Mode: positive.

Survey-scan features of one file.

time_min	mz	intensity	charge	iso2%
7.13	257.195	6.3e1	-	-
7.13	715.388	6.2e1	1	-
7.13	360.273	5.8e1	-	-
7.14	293.214	4.3e2	1	-
7.14	364.137	2.2e2	-	-
7.14	195.139	1.8e2	-	-
7.14	383.154	1.2e2	-	-
7.14	266.063	8.7e1	-	-
7.14	213.152	4.7e1	-	-
7.15	275.202	5.5e2	1	-
7.25	186.960	6.0e1	-	-
7.27	527.157	1.3e2	-	-
7.28	527.160	1.3e2	-	-
7.35	130.969	7.6e1	-	-
7.37	128.953	6.4e1	-	-
7.40	113.967	5.9e1	-	-
7.47	141.966	5.0e1	-	-
7.48	165.129	5.4e1	-	-
7.55	295.229	3.4e2	1	-
7.55	714.404	3.1e2	1	-
7.55	277.219	2.1e2	1	-
7.55	195.139	2.0e2	1	-
7.55	353.235	1.9e2	1	-
7.55	717.410	1.4e2	-	-
7.55	385.173	1.0e2	-	-
7.55	149.135	7.2e1	1	-
7.55	387.171	6.9e1	-	-
7.55	213.149	6.6e1	-	-
7.55	719.411	4.9e1	-	-
7.55	362.297	4.8e1	-	-
7.56	307.092	1.1e2	-	-
7.56	366.155	7.6e1	-	-
7.64	271.088	8.9e1	-	-
7.65	598.319	2.2e2	1	-
7.65	197.156	1.6e2	1	-
7.65	180.151	7.7e1	-	-
7.65	485.244	7.4e1	-	-
7.65	137.134	4.7e1	-	-
7.66	179.143	4.5e2	-	-
7.66	482.237	3.5e2	1	-
7.66	161.132	3.1e2	1	-
7.66	269.087	1.4e2	-	-
7.66	279.095	1.3e2	-	-
7.67	227.129	1.4e2	-	-
7.67	238.067	1.2e2	-	-
7.67	472.215	5.2e1	-	-
7.67	473.225	5.0e1	1	-
7.81	186.960	7.0e1	-	-
7.84	128.954	5.6e1	-	-
7.88	257.229	4.9e1	-	-
7.89	638.241	2.0e2	1	-
7.89	550.312	1.6e2	1	-
7.90	549.310	4.7e2	1	8
7.90	531.294	9.4e1	-	-
7.90	283.244	4.8e1	-	-
7.91	567.321	2.8e2	-	-
7.91	636.234	5.1e1	-	-
7.94	128.955	5.6e1	-	-
7.95	639.243	6.6e1	1	-
8.02	141.963	5.3e1	-	-
8.08	141.960	5.3e1	-	-
8.22	113.966	7.1e1	-	-
8.23	186.962	6.0e1	-	-
8.28	158.964	1.8e2	1	-
8.46	186.960	6.9e1	-	-
8.49	141.961	5.2e1	-	-
8.52	186.965	6.3e1	-	-
8.75	112.017	5.0e1	-	-
8.79	128.951	5.2e1	-	-
8.89	141.964	6.2e1	-	-
9.02	404.210	8.6e1	-	-
9.02	474.257	6.6e1	-	-
9.02	466.229	5.4e1	-	-
9.03	409.171	8.0e1	-	-
9.03	128.955	6.3e1	-	-
9.03	267.127	5.5e1	-	-
9.04	387.184	6.3e2	1	-
9.07	105.072	7.3e1	-	-
9.08	418.226	1.4e2	-	-
9.09	432.245	9.2e1	-	-
9.10	141.963	5.4e1	-	-
9.12	186.963	5.6e1	-	-
9.12	141.966	5.1e1	-	-
9.16	409.173	5.5e1	-	-
9.22	409.166	5.7e1	-	-
9.23	432.249	8.5e1	1	-
9.25	432.243	8.3e1	-	-
9.25	474.254	5.2e1	-	-
9.28	130.969	6.0e1	-	-
9.38	113.966	6.6e1	-	-
9.38	186.963	6.3e1	-	-
9.61	141.962	5.4e1	-	-
9.61	186.958	5.1e1	-	-
9.62	112.016	5.9e1	-	-
9.66	113.967	6.2e1	-	-
9.83	186.958	5.4e1	-	-
9.88	141.965	5.4e1	-	-
9.97	141.963	5.2e1	-	-
10.00	141.967	5.1e1	-	-
10.01	186.961	5.3e1	-	-
10.05	130.969	5.0e1	-	-
10.09	128.954	5.6e1	-	-
10.22	694.400	5.5e1	1	-
10.22	186.961	4.7e1	-	-
10.24	497.308	4.9e1	-	-
10.32	476.289	5.6e1	-	-
10.34	158.964	1.2e2	-	-
10.36	141.963	5.3e1	-	-
10.40	519.327	7.1e1	-	-
10.45	699.364	6.4e1	-	-
10.46	354.281	5.2e1	-	-
10.47	694.405	8.5e1	-	-
10.49	730.289	8.0e1	1	-
10.50	353.273	1.8e2	-	-
10.60	476.281	9.7e1	1	-
10.65	141.961	4.7e1	-	-
10.65	518.328	3.1e2	1	-
10.69	141.967	5.1e1	-	-
10.71	353.271	6.2e1	-	-
10.77	353.276	6.8e1	-	-
10.82	186.966	4.9e1	-	-
10.87	277.220	9.1e1	-	-
10.89	186.961	5.4e1	-	-
10.95	141.965	6.9e1	-	-
10.98	186.965	4.8e1	-	-
10.98	277.221	7.2e1	-	-
11.04	333.246	9.5e1	-	-
11.05	333.249	9.7e1	-	-
11.09	186.962	4.8e1	-	-
11.12	113.967	5.2e1	-	-
11.17	579.287	5.3e1	-	-
11.18	186.966	5.3e1	-	-
11.19	333.246	7.5e1	-	-
11.27	333.249	9.7e1	-	-
11.29	487.248	7.8e1	-	-
11.34	479.298	7.0e1	-	-
11.37	487.253	6.1e1	-	-
11.39	521.346	1.8e2	-	-
11.39	479.293	6.1e1	-	-
11.40	478.298	2.3e2	-	-
11.42	520.343	5.8e2	-	-
11.46	141.963	5.7e1	-	-
11.48	353.272	8.3e1	-	-
11.49	478.293	1.2e2	-	-
11.52	478.299	1.3e2	-	-
11.54	186.966	5.6e1	-	-
11.71	141.968	6.3e1	-	-
11.74	158.967	7.6e1	-	-
11.76	158.963	7.7e1	-	-
11.84	184.989	4.8e1	-	-
11.89	186.968	5.0e1	-	-
11.91	158.964	7.6e1	-	-
11.96	141.962	5.8e1	-	-
11.97	335.279	7.1e1	-	-
11.97	357.264	5.8e1	-	-
11.98	440.366	6.8e1	-	-
11.98	484.387	5.0e1	-	-
11.99	366.327	5.1e1	-	-
12.00	401.296	6.7e1	-	-
12.00	454.302	5.6e1	-	-
12.01	141.963	5.1e1	-	-
12.02	396.335	5.2e1	-	-
12.05	335.284	8.2e1	-	-
12.09	497.347	6.1e1	-	-
12.13	496.346	1.9e2	-	-
12.13	141.965	5.4e1	-	-
12.18	335.276	5.1e1	-	-
12.19	141.961	4.9e1	-	-
12.24	186.967	5.3e1	-	-
12.25	454.298	5.3e1	-	-
12.27	184.989	5.0e1	-	-
12.35	141.966	6.0e1	-	-
12.39	522.366	5.2e1	-	-
12.42	143.962	5.0e1	-	-
12.57	141.960	4.9e1	-	-
12.61	184.988	5.7e1	-	-
12.72	182.970	4.9e1	-	-
12.77	158.966	6.0e1	-	-
12.83	182.968	4.9e1	-	-
12.88	141.967	6.6e1	-	-
12.90	184.987	6.6e1	-	-
13.03	182.969	5.6e1	-	-
13.19	141.961	6.1e1	-	-
13.24	184.990	7.4e1	-	-
13.33	184.987	6.5e1	-	-
13.34	312.267	5.0e1	-	-
13.36	182.971	5.5e1	-	-
13.37	311.261	1.8e2	-	-
13.39	465.265	7.4e1	-	-
13.41	447.257	5.1e1	-	-
13.42	139.990	7.3e1	-	-
13.49	182.966	5.7e1	-	-
13.53	184.985	6.9e1	-	-
13.61	182.966	4.9e1	-	-
13.66	143.962	6.3e1	-	-
13.72	311.261	1.2e2	-	-
13.83	184.989	8.1e1	-	-
13.88	184.991	7.0e1	-	-
13.89	182.970	6.1e1	-	-
13.95	186.983	4.8e1	-	-
13.96	184.986	8.2e1	-	-
13.97	182.966	5.9e1	-	-
13.99	141.964	5.7e1	-	-
14.01	140.998	4.7e1	-	-
14.02	143.962	6.3e1	-	-
14.06	184.988	8.1e1	-	-
14.07	182.966	5.4e1	-	-
14.16	184.986	7.1e1	-	-
14.21	243.885	4.9e1	-	-
14.24	447.257	1.1e2	-	-
14.30	465.265	1.2e2	-	-
14.38	447.254	9.5e1	-	-
14.38	140.997	5.0e1	-	-
14.40	182.967	6.0e1	-	-
14.45	313.277	7.1e1	1	-
14.46	184.987	9.9e1	-	-
14.52	313.277	5.9e1	-	-
14.57	143.965	6.1e1	-	-
14.60	223.994	4.9e1	-	-
14.60	313.274	6.2e1	-	-
14.63	141.977	5.9e1	-	-
14.67	447.256	7.5e1	-	-
14.67	186.978	4.8e1	-	-
14.68	637.308	1.2e2	1	-
14.69	313.279	5.9e1	-	-
14.73	140.997	4.8e1	-	-
14.82	140.999	5.0e1	-	-
14.85	313.276	5.3e1	-	-
14.93	182.965	8.6e1	-	-
14.93	241.889	6.5e1	-	-
15.04	145.958	4.7e1	-	-
15.04	184.988	1.4e2	-	-
15.04	284.917	5.0e1	-	-
15.06	243.889	8.3e1	-	-
15.12	186.980	7.0e1	-	-
15.14	140.996	9.3e1	-	-
15.14	144.983	5.2e1	-	-
15.14	101.509	4.7e1	-	-
15.14	111.017	8.0e2	-	-
15.14	243.890	8.5e1	-	-
15.14	113.967	8.3e1	-	-
15.15	100.013	7.0e1	-	-
15.15	284.918	4.8e1	-	-
15.16	100.509	2.5e2	-	-
15.16	141.969	1.9e2	-	-
15.16	143.963	1.2e2	-	-
15.16	115.967	5.6e1	-	-
15.18	139.990	2.0e2	-	-
15.20	223.993	9.3e1	-	-
15.20	182.967	1.3e2	-	-
15.21	112.016	4.5e2	-	-
15.21	223.991	9.9e1	-	-
15.22	243.887	8.8e1	1	47
15.24	112.518	9.7e1	-	-
15.25	113.016	9.1e1	-	-
15.26	111.522	1.6e2	-	-
15.26	165.992	4.9e1	-	-
15.27	182.970	1.5e2	-	-
15.28	145.956	5.2e1	-	-
15.31	593.277	9.0e1	1	-
15.31	371.107	4.7e1	-	-
15.31	593.289	7.5e1	1	-
15.31	559.135	5.3e1	-	-
15.34	186.984	7.3e1	-	-
15.38	241.888	5.1e1	-	-
15.39	223.992	8.8e1	-	-
15.40	144.988	5.8e1	-	-
15.43	243.891	6.8e1	-	-
15.47	110.020	1.1e2	-	-
15.48	141.000	7.0e1	-	-
15.50	145.960	5.6e1	-	-
15.52	182.972	1.4e2	-	-
15.55	243.892	6.6e1	-	-
15.55	140.997	6.4e1	-	-
15.56	241.888	5.2e1	-	-
15.59	182.972	1.3e2	-	-
15.60	384.346	5.2e1	-	-
15.61	223.988	7.4e1	-	-
15.67	406.334	8.3e1	-	-
15.68	338.345	1.9e2	-	-
15.69	384.353	6.9e1	-	-
15.71	144.985	7.4e1	-	-
15.72	223.992	7.6e1	-	-
15.72	552.549	4.7e1	1	-
15.75	243.891	5.4e1	-	-
15.79	397.212	4.8e1	-	-
15.80	395.225	8.0e1	-	-
15.87	140.997	5.3e1	-	-
15.89	143.962	6.3e1	-	-
15.89	566.567	4.9e1	-	-
15.92	223.991	6.6e1	-	-
15.97	284.299	1.8e2	-	-
15.98	182.971	9.1e1	-	-
15.99	140.994	4.8e1	-	-
16.02	310.310	8.5e2	-	-
16.03	311.318	2.3e2	-	-
16.07	338.350	5.9e1	1	-
16.12	143.963	4.8e1	-	-
16.13	223.992	5.9e1	-	-
16.15	139.992	7.2e1	-	-
16.18	336.328	2.4e2	-	-
16.18	336.331	2.2e2	1	-
16.25	628.200	8.4e1	-	-
16.26	633.158	1.9e2	1	-
16.26	184.991	5.6e1	-	-
16.27	139.988	5.7e1	-	-
16.35	338.346	5.9e1	-	-
16.35	184.986	5.4e1	-	-
16.42	101.072	1.4e2	1	-
16.42	182.980	7.2e1	-	-
16.45	144.985	9.5e1	-	-
16.45	338.346	5.2e1	-	-
16.46	640.218	5.5e1	-	-
16.47	182.983	5.8e1	-	-
16.49	615.158	1.7e2	-	-
16.49	639.222	1.3e2	-	-
16.51	610.186	1.7e3	1	47
16.51	638.221	1.9e2	-	-
16.51	624.205	5.3e2	1	48
16.51	616.157	9.9e1	-	-
16.51	640.223	7.2e1	-	-
16.53	627.196	1.3e2	-	-
16.53	617.149	6.5e1	-	-
16.66	413.269	8.1e2	1	-
16.66	391.288	5.0e2	1	-
16.66	803.552	1.8e2	1	-
16.68	393.304	2.4e2	1	-
16.68	371.321	5.4e1	-	-
16.70	141.964	7.6e1	-	-
16.76	856.206	5.1e1	-	-
16.78	855.208	4.7e1	-	-
16.82	536.162	3.9e3	-	-
16.82	537.166	2.5e3	-	-
16.82	550.186	7.3e2	1	39
16.82	564.205	1.9e2	-	-
16.82	557.098	1.6e2	1	-
16.82	565.202	1.1e2	-	-
16.82	521.143	1.0e2	1	-
16.82	580.198	9.8e1	-	-
16.82	566.199	7.7e1	1	-
16.82	503.113	5.7e1	-	-
16.83	538.164	1.8e3	1	17
16.83	541.124	1.3e3	1	40
16.83	520.147	1.2e2	-	-
16.83	545.118	7.7e1	-	-
16.90	413.269	7.4e1	-	-
16.91	144.987	6.5e1	-	-
17.00	339.338	1.7e3	-	-
17.00	675.680	4.2e2	1	14
17.00	340.358	3.9e2	-	-
17.00	406.330	1.1e2	-	-
17.01	250.181	3.1e2	1	-
17.01	321.319	2.1e2	-	-
17.01	228.198	1.6e2	-	-
17.01	266.175	1.2e2	-	-
17.01	312.332	9.2e1	-	-
17.08	413.275	5.6e1	-	-
17.17	685.446	1.0e2	1	-
17.17	708.524	5.1e1	-	-
17.22	684.209	2.1e2	-	-
17.22	443.342	5.0e1	-	-
17.23	698.229	2.0e2	1	52
17.23	685.213	1.6e2	-	-
17.24	686.205	1.1e2	1	-
17.24	701.218	5.4e1	-	-
17.28	443.334	5.0e1	-	-
17.50	101.072	8.4e1	-	-
17.55	721.575	4.9e1	-	-
17.58	102.129	5.9e1	-	-
17.58	273.170	4.7e1	-	-
17.61	782.197	6.4e1	1	-
17.62	721.587	6.2e1	-	-
17.63	226.955	1.5e2	-	-
17.63	430.917	8.3e1	-	-
17.64	265.966	7.0e1	-	-
17.65	362.936	5.5e1	-	-
17.66	338.342	4.8e1	-	-
17.67	362.932	6.0e1	-	-
17.70	265.970	6.7e1	-	-
17.77	105.958	7.6e1	-	-
17.79	144.982	4.5e2	-	-
17.79	103.959	1.4e2	-	-
17.81	490.816	1.1e3	1	-
17.81	494.812	5.5e2	-	-
17.81	486.825	2.9e2	1	-
17.81	467.800	2.1e2	-	-
17.81	527.845	1.5e2	-	-
17.81	447.803	1.4e2	-	-
17.81	445.808	1.3e2	-	-
17.82	184.986	5.0e2	-	-
17.82	143.962	3.8e2	-	-
17.82	149.956	3.6e2	-	-
17.82	151.954	2.3e2	-	-
17.82	153.954	1.9e2	-	-
17.82	190.984	9.1e1	-	-
17.82	306.890	8.7e1	-	-
17.82	102.510	8.4e1	-	-
17.82	463.810	6.9e1	-	-
17.83	111.017	8.7e2	-	-
17.83	223.992	1.7e2	-	-
